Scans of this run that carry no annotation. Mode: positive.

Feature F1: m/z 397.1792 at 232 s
135.027: 8, 135.077: 11
148.078: 19, 164.106: 10
176.106: 22, 177.102: 8
188.104: 13, 192.141: 19
192.869: 9, 208.030: 12
216.139: 25, 234.148: 100
235.147: 18, 248.885: 9
255.069: 10, 269.938: 9
298.907: 9, 395.166: 10

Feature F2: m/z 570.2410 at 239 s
102.054: 7, 113.057: 7
157.136: 7, 183.112: 8
239.122: 8, 335.109: 8
353.244: 8, 408.305: 8
411.263: 8, 450.730: 7
496.198: 7, 502.684: 8
517.124: 8, 534.221: 8
537.389: 8, 552.227: 12
568.220: 10, 570.241: 100

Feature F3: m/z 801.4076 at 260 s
126.020: 11, 278.048: 7
289.849: 8, 337.260: 7
445.911: 7, 450.261: 8
462.269: 19, 463.270: 11
480.276: 100, 481.282: 39
482.274: 18, 483.282: 9
498.286: 14, 499.301: 13
507.751: 8, 516.295: 8
516.365: 7, 534.231: 8

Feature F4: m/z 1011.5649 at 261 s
126.022: 19, 310.048: 6
335.153: 6, 337.250: 7
461.250: 10, 462.268: 21
463.258: 7, 464.279: 7
478.260: 12, 480.279: 36
481.281: 18, 482.030: 5
496.272: 100, 496.337: 8
497.276: 38, 498.290: 38
499.287: 12, 516.294: 12

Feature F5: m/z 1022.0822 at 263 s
464.280: 15, 478.265: 23
480.278: 100, 481.273: 47
482.265: 32, 484.157: 15
496.272: 63, 497.273: 15
497.324: 16, 498.279: 60
499.286: 26, 516.290: 20
641.313: 33, 642.301: 15
886.541: 16, 887.554: 19
1011.562: 15, 1013.589: 21

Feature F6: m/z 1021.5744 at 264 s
308.087: 16, 464.317: 16
480.278: 100, 480.340: 24
481.283: 57, 482.278: 36
496.274: 73, 496.331: 23
497.268: 19, 497.294: 51
498.285: 64, 499.291: 25
516.297: 43, 641.307: 36
887.550: 35, 1011.541: 32
1013.573: 30, 1014.586: 22

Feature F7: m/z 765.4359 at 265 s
126.022: 27, 245.830: 13
315.143: 13, 355.261: 16
450.034: 13, 462.266: 39
464.271: 22, 465.292: 15
478.268: 22, 480.274: 100
481.280: 45, 482.280: 26
483.287: 16, 496.272: 86
497.275: 20, 498.289: 61
499.286: 22, 517.310: 18

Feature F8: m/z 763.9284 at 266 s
157.106: 13, 339.259: 14
386.208: 13, 450.262: 24
462.264: 36, 463.270: 15
464.277: 12, 480.274: 95
480.336: 16, 481.277: 19
482.287: 17, 496.270: 100
496.316: 13, 497.276: 17
498.287: 76, 499.289: 21
500.283: 17, 514.282: 17

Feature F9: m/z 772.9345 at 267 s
126.020: 11, 355.259: 10
460.250: 8, 462.271: 18
478.260: 45, 479.262: 21
480.276: 52, 481.279: 17
482.278: 9, 496.271: 100
497.272: 24, 498.285: 40
499.294: 12, 514.282: 33
515.283: 9, 516.295: 6
532.284: 9, 536.266: 6

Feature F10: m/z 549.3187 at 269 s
126.024: 28, 159.115: 17
162.023: 20, 175.000: 14
175.108: 14, 199.148: 14
215.140: 13, 253.190: 25
308.242: 18, 325.247: 17
335.235: 23, 353.245: 27
371.260: 24, 441.769: 16
478.257: 100, 479.265: 48
496.271: 14, 534.215: 25

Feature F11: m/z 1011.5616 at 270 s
126.020: 12, 353.247: 4
461.250: 6, 462.265: 14
463.268: 10, 464.287: 7
478.263: 19, 479.270: 6
480.276: 29, 481.277: 13
482.287: 5, 496.274: 100
497.276: 36, 498.284: 39
499.289: 8, 514.282: 9
884.532: 5, 886.553: 5

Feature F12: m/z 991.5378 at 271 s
126.022: 13, 335.236: 4
353.249: 4, 460.251: 9
462.267: 7, 478.263: 30
479.269: 9, 480.273: 8
496.273: 100, 497.277: 42
498.284: 22, 499.289: 5
500.284: 4, 868.536: 5

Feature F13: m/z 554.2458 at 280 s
135.084: 5, 239.206: 5
279.110: 5, 338.254: 4
358.262: 4, 360.708: 4
395.292: 5, 411.219: 4
429.237: 7, 464.262: 4
486.347: 6, 500.219: 5
516.297: 4, 518.230: 5
536.239: 14, 537.251: 4
538.216: 4, 554.246: 100

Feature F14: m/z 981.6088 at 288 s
337.245: 9, 338.260: 6
444.376: 6, 462.267: 100
462.334: 5, 463.270: 34
464.267: 5, 476.173: 6
480.277: 64, 480.386: 6
481.280: 18, 498.287: 48
499.290: 21, 501.306: 6
516.299: 24, 517.301: 8
538.285: 8, 554.235: 5

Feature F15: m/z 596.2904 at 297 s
148.003: 17, 179.049: 10
191.090: 11, 347.152: 10
467.237: 12, 472.334: 10
498.340: 14, 534.215: 14
536.234: 19, 543.254: 11
554.248: 28, 555.250: 12
557.238: 18, 558.249: 11
561.267: 15, 578.289: 10
594.268: 29, 596.291: 100

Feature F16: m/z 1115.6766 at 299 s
503.303: 8, 504.306: 17
520.308: 76, 521.313: 36
522.324: 100, 523.328: 36
525.320: 7, 540.331: 12
545.314: 10, 556.329: 35
557.333: 15, 558.336: 24
559.343: 9, 578.310: 12
579.311: 8, 580.327: 21
581.324: 10, 602.304: 7

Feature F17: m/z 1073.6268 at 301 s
462.267: 28, 481.275: 21
498.287: 34, 499.298: 27
504.312: 36, 516.298: 32
520.308: 29, 520.430: 16
521.316: 45, 522.324: 100
522.413: 29, 523.327: 42
524.332: 22, 556.327: 33
559.350: 16, 578.310: 17
956.592: 16, 1041.806: 17

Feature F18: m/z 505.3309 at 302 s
95.086: 16, 111.081: 16
126.027: 24, 159.108: 12
162.022: 12, 200.147: 14
202.126: 19, 211.075: 14
215.178: 14, 249.139: 14
272.183: 13, 307.219: 14
317.169: 13, 337.256: 13
354.306: 15, 418.767: 13
503.277: 16, 505.334: 100

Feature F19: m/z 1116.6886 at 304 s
126.023: 14, 239.162: 12
442.965: 14, 488.286: 16
503.295: 13, 504.314: 43
506.289: 13, 522.325: 100
523.236: 15, 523.329: 43
556.325: 13, 560.336: 15
564.301: 15, 578.294: 21
580.322: 17, 581.330: 13
602.297: 19, 1116.686: 15

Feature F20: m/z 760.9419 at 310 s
462.265: 7, 464.282: 100
465.284: 35, 466.287: 12
467.268: 5, 475.169: 10
482.294: 32, 483.290: 23
486.262: 5, 500.305: 10
504.278: 6, 505.278: 6
522.283: 63, 523.287: 15
524.280: 5, 525.289: 6
583.248: 5, 583.273: 6

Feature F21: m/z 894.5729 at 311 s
119.100: 5, 176.151: 4
190.165: 4, 278.804: 5
302.157: 5, 328.163: 4
341.252: 4, 464.282: 100
465.283: 34, 465.363: 6
466.280: 13, 480.269: 5
482.290: 47, 483.290: 14
500.301: 19, 502.307: 9

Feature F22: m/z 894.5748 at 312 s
256.146: 8, 304.001: 8
342.276: 8, 358.197: 9
462.263: 11, 464.282: 100
465.285: 29, 466.287: 14
482.290: 34, 482.378: 12
483.302: 8, 500.294: 12
501.306: 8, 522.286: 8
529.227: 8, 539.377: 8
561.355: 8, 575.778: 8

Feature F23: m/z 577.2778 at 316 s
122.104: 15, 142.938: 27
203.185: 18, 253.206: 17
329.183: 17, 380.110: 17
380.308: 17, 430.090: 19
504.299: 15, 520.239: 26
524.281: 23, 536.215: 16
538.263: 40, 542.283: 20
544.317: 16, 571.265: 15
575.262: 36, 577.279: 100

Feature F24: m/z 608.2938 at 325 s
99.988: 12, 101.108: 12
123.116: 10, 147.115: 10
167.172: 11, 197.077: 13
211.150: 10, 271.049: 10
281.199: 12, 286.945: 10
295.008: 11, 333.136: 13
359.093: 11, 371.233: 12
398.305: 10, 590.282: 11
606.272: 16, 608.292: 100

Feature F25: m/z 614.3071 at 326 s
109.104: 13, 145.104: 11
148.020: 10, 161.131: 13
182.852: 11, 201.167: 13
255.212: 10, 294.013: 10
436.371: 10, 554.254: 15
559.365: 12, 570.297: 12
581.292: 12, 585.445: 14
589.265: 11, 611.328: 11
612.308: 15, 614.309: 100

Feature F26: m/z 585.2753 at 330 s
93.087: 6, 130.052: 6
253.214: 5, 255.180: 4
270.114: 4, 271.091: 5
297.120: 12, 390.191: 4
396.329: 5, 505.333: 5
508.325: 4, 531.233: 4
533.304: 7, 549.252: 5
567.265: 8, 567.328: 4
583.256: 24, 585.276: 100

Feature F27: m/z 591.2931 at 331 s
105.070: 8, 142.937: 17
157.106: 8, 204.132: 8
261.224: 8, 297.122: 7
326.965: 8, 359.267: 8
415.260: 9, 446.226: 9
471.351: 7, 571.380: 8
575.318: 7, 585.305: 10
588.284: 9, 589.281: 15
589.366: 7, 591.293: 100

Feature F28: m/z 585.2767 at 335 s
99.990: 8, 114.065: 9
115.057: 8, 119.085: 10
160.053: 9, 184.078: 10
194.984: 8, 216.112: 9
264.246: 8, 282.231: 8
299.134: 13, 322.920: 10
371.195: 10, 468.299: 8
549.270: 8, 567.269: 18
568.267: 19, 585.279: 100

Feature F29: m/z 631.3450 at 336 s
162.134: 14, 163.004: 15
181.010: 16, 185.052: 18
217.040: 18, 219.910: 14
295.115: 15, 299.141: 14
395.312: 18, 401.259: 13
455.314: 100, 456.306: 30
496.309: 14, 508.988: 16
575.273: 13, 598.304: 15
603.357: 13, 631.341: 67

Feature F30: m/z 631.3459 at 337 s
50.955: 14, 157.014: 13
199.017: 23, 200.018: 12
201.012: 15, 277.088: 12
402.095: 14, 454.308: 12
455.309: 100, 456.229: 21
456.309: 43, 457.309: 12
473.254: 12, 473.306: 20
475.315: 13, 504.771: 17
571.266: 17, 631.344: 30

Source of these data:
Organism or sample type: Mus musculus
MS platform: maXis
Study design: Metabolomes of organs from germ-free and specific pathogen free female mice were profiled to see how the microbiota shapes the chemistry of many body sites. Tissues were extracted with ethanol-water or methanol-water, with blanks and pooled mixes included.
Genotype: germ free
Sex: female
Method: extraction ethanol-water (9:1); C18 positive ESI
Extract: ethanol-water (9:1)
Health: healthy
Dataset: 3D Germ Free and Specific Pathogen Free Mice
